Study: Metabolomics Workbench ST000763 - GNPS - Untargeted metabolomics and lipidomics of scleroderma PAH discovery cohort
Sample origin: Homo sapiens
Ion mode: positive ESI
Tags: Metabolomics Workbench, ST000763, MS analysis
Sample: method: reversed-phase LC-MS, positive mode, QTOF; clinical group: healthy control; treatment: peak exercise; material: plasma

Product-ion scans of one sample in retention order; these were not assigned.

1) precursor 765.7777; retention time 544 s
mzs = [765.7757,102.1291,580.5409,646.6525,88.1138,648.6597,664.6533,664.6800,579.5455,628.6272,646.6758]
intensities = [100,28,17,8,5,4,2,2,2,2,1]

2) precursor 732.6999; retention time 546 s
mzs = [732.6966,88.1132,370.3540,371.3547,697.5850,369.3544,646.6501,184.0736,715.6058,411.3830,697.6486]
intensities = [100,12,3,2,2,2,1,1,1,1,1]

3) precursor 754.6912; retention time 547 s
mzs = [754.6860,88.1134,551.5013,577.5172,523.4705,495.4366,719.5977,481.3824,102.1289,467.4131,653.6609,667.6673,737.6362,649.6674,672.6202,579.5533,719.6326,137.0591]
intensities = [100,16,7,4,4,2,2,2,1,1,1,1,1,1,1,1,1,1]

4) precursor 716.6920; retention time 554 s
mzs = [716.6917,59.0636,88.1141]
intensities = [100,27,1]

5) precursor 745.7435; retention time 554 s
mzs = [745.7424,88.1132,88.0780,687.5726,680.6166,475.3268,685.6249]
intensities = [100,59,2,1,1,1,1]

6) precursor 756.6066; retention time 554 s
mzs = [756.6047,696.5855,337.2418,397.2918,416.3096,636.5432,100.1124,754.1771,697.6130,355.2487,714.5911,366.1393]
intensities = [100,32,18,2,1,1,1,1,1,1,1,1]

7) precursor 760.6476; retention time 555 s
mzs = [760.6384,521.4533,577.5152,184.0727,487.3764,519.4423,461.3640,102.1283,575.5001,743.6124,517.4304,549.4948,489.3980,547.4767,641.6236,493.4210,463.3757,543.4404,697.5907,439.3785,537.4891,205.1571,545.4663,545.4421,601.5225,103.1307,103.0884,491.4062,515.4066,573.4785,758.2108,102.0930,465.3918,599.5131,700.5873,443.3491]
intensities = [100,19,15,8,6,5,5,5,4,4,2,2,2,2,2,2,2,2,1,1,1,1,1,1,1,1,1,1,1,1,1,1,1,1,1,1]

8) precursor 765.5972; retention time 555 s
mzs = [765.5965,680.6208,88.1138,703.6079,580.5391,660.6608,683.6245,678.6719,467.4018,466.3969,100.1134,468.3997,664.6318,102.1282,576.4923,344.2609,494.4221,107.9677,604.5303,492.4106,763.2072,493.4245,521.4509]
intensities = [100,57,7,5,4,4,3,2,1,1,1,1,1,1,1,1,1,1,1,1,1,1,1]

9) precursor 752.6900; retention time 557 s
mzs = [752.6844,88.1133,454.4029,735.7533,734.7222,711.3652,361.2714,735.6627,392.2899,735.4830,324.2908,116.1443,494.4350,480.4255,88.0774,750.1547,750.2551,717.7697]
intensities = [100,20,2,2,2,1,1,1,1,1,1,1,1,1,1,1,1,1]

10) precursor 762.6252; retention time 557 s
mzs = [465.3945,601.5189,463.3786,517.4233,467.4086,545.4580,745.6337,491.4106,573.4887,547.4709,489.3933,575.5033,519.4399,680.6262,727.6250,493.4248,263.2380,579.5239,261.2209,439.3769,521.4538,578.5295,760.2264,337.2749]
intensities = [100,68,68,35,32,32,26,24,23,22,22,18,12,7,6,6,4,4,3,3,2,2,2,2]

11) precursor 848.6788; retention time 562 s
mzs = [848.6742,527.4091,625.5193,501.4021,831.6366,520.5112,575.5025,788.4033,549.3913,549.4885,761.5900,529.4263,831.6723,161.1311,551.4987,339.2921,287.2404,102.1261,295.1084,813.4760,207.0359,589.5065,203.1826,831.8154,371.1151,723.3332,221.0862,269.2274,525.3880,519.4282,813.7211,599.4925,753.4111,184.0733,551.3753,222.0829]
intensities = [100,12,12,3,3,3,3,2,2,2,2,2,2,1,1,1,1,1,1,1,1,1,1,1,1,1,1,1,1,1,1,1,1,1,1,1]

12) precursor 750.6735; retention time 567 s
mzs = [549.4866,88.1134,477.3928,451.3763,493.4232,479.4102,521.4573,505.4250,563.5024,491.4067,507.4408,577.5187,453.3921,509.4582,465.3915,535.4745,733.6324,561.4887,591.5307,467.4126,463.3809,339.2906,533.4565,715.5947]
intensities = [100,22,21,18,17,17,12,12,12,7,6,5,4,4,4,3,3,3,3,2,2,2,2,2]

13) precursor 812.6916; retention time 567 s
mzs = [197.0805,795.6266,589.5169,777.6172,237.1102,527.4091,491.4083,149.1318,263.1270,573.4891,713.5494,513.3937,525.3922,177.1639,163.1479,763.6033,203.1796,515.4080,231.1005,251.1269,599.5524,135.1162,161.1320,645.4828,217.1938,441.3009,123.1172,109.1011,603.4387,121.1014,599.5033,509.3640,175.1480,577.4232,191.1786,189.1621]
intensities = [100,93,32,11,10,7,6,6,6,6,5,5,5,5,5,5,4,4,4,4,4,4,4,4,4,3,3,3,3,3,3,3,3,3,3,3]

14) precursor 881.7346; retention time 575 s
mzs = [881.7322,796.6510,59.0634,864.6697,576.5109,821.6675,780.6924,577.5114,864.7284,846.7643,575.5167,643.5120]
intensities = [100,16,3,2,1,1,1,1,1,1,1,1]

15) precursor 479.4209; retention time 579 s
mzs = [88.1139,89.1168]
intensities = [100,25]

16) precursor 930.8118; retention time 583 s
mzs = [848.6800,872.6814,845.6533,88.1129,631.5264,913.7207,865.5879,895.6355,601.5167,609.4761,603.5436,912.7980,621.4798,571.4837,819.5137,647.5070,597.4841,184.0708,833.5353,635.4969,617.5098,879.5984,611.5046,913.7617,913.7982,617.5461,602.5947,847.6816,633.5710,648.5529,895.6741,585.4809,615.5316,912.8651,595.2672,833.4960]
intensities = [100,38,35,26,24,14,13,11,10,10,10,10,9,8,8,8,8,7,7,7,6,6,6,6,6,6,6,6,5,5,5,4,4,4,4,4]

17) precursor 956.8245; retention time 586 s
mzs = [956.8210,874.6963,88.1132,871.6746,898.6865,939.7391,873.6973,947.7078,798.6647,184.0727]
intensities = [100,12,7,4,3,1,1,1,1,1]

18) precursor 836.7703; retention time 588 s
mzs = [836.7612,88.1138,577.5192,549.4882,551.5015,605.5491,523.4731,819.7057,563.4659,521.4558,579.5337,575.5044,834.1057,537.4543]
intensities = [100,27,25,12,8,4,4,3,2,1,1,1,1,1]

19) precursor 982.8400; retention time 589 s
mzs = [982.8403,897.6951,900.7111,965.7340,88.1126,924.7216,923.7142,924.6822,899.7306,923.6808,965.8084,621.4833,637.5364,657.4968,979.5328,656.4902,950.7724,938.6360,709.5888]
intensities = [100,25,24,8,7,7,5,3,2,2,1,1,1,1,1,1,1,1,1]

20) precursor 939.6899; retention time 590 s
mzs = [939.6810,88.1134,628.5375,922.7507,627.5359,604.5413,602.5237,630.5515,624.5084,601.5185,89.1177,623.5010,626.5333,639.4940,578.5101,652.5264,618.5214,626.5084,599.5024,577.5255,873.7134,603.5264,637.4835,659.4152,640.4836,651.5441,904.7335,616.5133,625.5215,901.7372,323.1968,921.8156]
intensities = [100,10,8,5,4,3,2,2,1,1,1,1,1,1,1,1,1,1,1,1,1,1,1,1,1,1,1,1,1,1,1,1]

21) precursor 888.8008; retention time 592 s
mzs = [888.7936,88.1136,601.5198,603.5353,575.5038,577.5181,871.7391,589.4817,573.4868,339.2899,885.9505,591.4976,853.7311,615.4961,571.4725,615.3964]
intensities = [100,45,31,19,18,14,8,3,3,1,1,1,1,1,1,1]

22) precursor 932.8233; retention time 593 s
mzs = [850.6968,88.1133,847.6749,623.5057,915.7524,633.5442,599.5007,611.5061,635.5030,603.5341,637.5242,874.6783,914.8240,915.8449,874.7068,337.2720,559.4647,585.4785,573.4875,915.7172,613.5252,915.8026,587.5024,651.5388,649.5236,635.5541,613.5024]
intensities = [100,44,31,29,22,20,18,17,15,13,12,11,9,9,8,7,7,6,6,5,5,5,5,5,5,5,5]

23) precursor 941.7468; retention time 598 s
mzs = [88.1137,89.1165,630.5494,938.8237,875.7084,604.5319,924.7627,620.5239,625.5159,626.5161,938.7216]
intensities = [100,11,3,3,3,2,2,2,2,1,1]

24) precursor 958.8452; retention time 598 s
mzs = [876.7098,900.7154,88.1135,941.7598,875.7044,599.5017,873.6776,102.1295,649.5044,630.6106,873.7067,623.4850,611.5004,639.5339,637.4995,625.5139,637.5212,613.5145,661.5178,575.5049,926.7783]
intensities = [100,13,12,6,4,4,3,3,3,3,2,2,2,2,1,1,1,1,1,1,1]

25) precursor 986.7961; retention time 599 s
mzs = [901.7182,926.7198,88.1137,926.6503,689.6204,603.5424,589.4833,928.7374,927.6652,881.7625,624.4827,687.5844,625.5166,926.7797,599.4984,641.5491,969.8259,876.6923,983.6537,969.7856,926.6121,625.4894,876.7335,59.0639,741.3907,687.5500,133.9814,601.5358,599.5194,640.4963,116.1434,573.4854]
intensities = [100,47,25,11,9,8,8,8,8,8,7,7,6,5,5,5,5,5,4,4,4,4,3,3,3,3,3,3,3,3,2,2]

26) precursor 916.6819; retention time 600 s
mzs = [605.5405,604.5369,899.7557,603.5305,88.1132,601.5159,102.1285,617.5076,577.5212,575.5045,617.4127,619.5250,616.4968,881.7511,607.5581,599.5037,579.5269,615.4952,606.5558,89.1168,643.4265,602.5170,578.5209,339.2898,643.5280,629.5381,340.2943,660.4120]
intensities = [100,84,55,46,23,21,19,16,10,9,8,7,6,5,5,5,4,4,4,4,4,4,3,3,2,2,2,2]

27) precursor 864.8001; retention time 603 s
mzs = [864.7916,88.1135,577.5179,605.5505,551.5028,549.4875,847.7358,591.4946,862.0349,565.4873,575.5034,584.4696,579.5338]
intensities = [100,37,24,8,3,3,2,1,1,1,1,1,1]

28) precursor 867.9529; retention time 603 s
mzs = [88.1133,89.1170,579.5255,578.5134,608.5610,580.5289,864.7388,607.5588,799.6717,552.5004,577.5283,550.5077,177.0577,865.0258,580.5547,599.5195,553.4946,564.8076,563.7947,90.1216]
intensities = [100,35,26,21,20,16,14,11,10,9,6,6,6,5,5,5,5,4,4,4]

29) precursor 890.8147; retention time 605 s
mzs = [890.8097,88.1135,577.5176,603.5345,575.5021,873.7504,605.5477,617.5161,887.9543,591.4944,887.9935,593.5099]
intensities = [100,47,21,20,10,6,2,1,1,1,1,1]

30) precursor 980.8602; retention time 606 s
mzs = [980.8610,102.1284,963.7254,88.1127,977.7256,60.0840,655.4897]
intensities = [100,27,6,1,1,1,1]

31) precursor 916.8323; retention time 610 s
mzs = [916.8253,88.1137,605.5503,603.5351,899.7662,601.5164,617.5107,615.4957,913.8927,612.6099,579.5350]
intensities = [100,38,26,10,7,3,1,1,1,1,1]

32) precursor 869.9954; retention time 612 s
mzs = [589.6070,598.5961,535.4777,264.2636,852.7299,606.5438,596.5844,88.1225,588.5902,524.4775,364.3712]
intensities = [100,90,79,45,40,34,34,17,17,10,9]

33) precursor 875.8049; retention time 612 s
mzs = [577.5104,578.5148,858.7536,601.5109,576.5046,602.5143,575.4971,600.5067,579.5255,580.5296,574.4915,603.5224,604.5272,840.7398,599.5038,872.9808,263.2344,573.4885,262.2245,264.2408,857.7507,261.2216,314.2787,551.4963,550.4894,605.5438,606.5443,313.2758,338.2798,265.2477,339.2865,340.2935,552.5002,245.2261,246.2304]
intensities = [100,86,81,79,77,73,45,37,27,22,18,15,15,11,7,4,4,4,3,3,3,2,2,2,2,2,2,2,2,2,2,2,1,1,1]

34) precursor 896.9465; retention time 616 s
mzs = [551.5032,623.5023,575.5034,879.7425,599.5029,577.5181,597.4860,313.2738,311.2365,601.5179,625.5185,549.4866,293.2270,595.4726,861.7299,287.2369,893.9013,239.2373,651.5333,269.2269,603.5330]
intensities = [100,52,33,28,14,12,9,8,7,5,4,4,3,3,3,2,2,2,2,2,2]

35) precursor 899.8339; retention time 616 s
mzs = [882.7597,602.5201,600.5049,604.5362,599.5023,601.5176,626.5220,576.5065,603.5341,575.5028,578.5217,625.5188,864.7515,598.4907,577.5189,339.2902,628.5382,550.4908,597.4875,261.2220,340.2935,896.9095,337.2748,549.4875,263.2375,627.5348,243.2116,262.2252,289.2532,265.2532,313.2745,338.2781,654.5532,574.4907,618.5150,264.2404]
intensities = [100,85,85,67,59,58,47,41,41,25,23,22,19,17,13,10,10,10,8,8,7,7,6,5,5,4,4,4,3,3,3,3,3,3,2,2]

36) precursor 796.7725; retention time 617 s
mzs = [523.4701,551.5017,495.4405,579.5339,239.2372,211.2060,794.1944]
intensities = [100,69,25,17,2,1,1]

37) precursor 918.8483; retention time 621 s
mzs = [918.8410,88.1135,613.8898,614.8942,603.5306,605.5468,915.9046,612.8846,615.8962,575.5043,901.7785]
intensities = [100,64,35,21,3,3,2,2,1,1,1]

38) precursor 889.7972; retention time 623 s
mzs = [889.7880,871.8630,601.5184,633.6337,575.5027,577.5170,592.5396,603.5305,590.5228,607.6327,632.6319,602.5248,606.6182,574.4960,604.5260,567.5237,872.7617,573.4822,618.5519,857.7568,616.5405,59.0629,594.5656,839.7599,615.5326,589.5024,631.5515,609.5488,579.5295,560.4894,566.5284,605.5928,565.5137,872.8151,576.5338,589.5988]
intensities = [100,14,7,5,5,4,3,3,3,3,2,2,2,2,2,2,2,1,1,1,1,1,1,1,1,1,1,1,1,1,1,1,1,1,1,1]

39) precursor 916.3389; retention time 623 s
mzs = [916.3367,611.8779,612.8846,613.8909,610.8740,614.8947,913.4029]
intensities = [100,80,75,40,12,5,2]

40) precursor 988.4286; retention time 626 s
mzs = [988.4276,906.7578,88.1137,102.1292,905.7507,905.7773,89.1158]
intensities = [100,13,13,1,1,1,1]
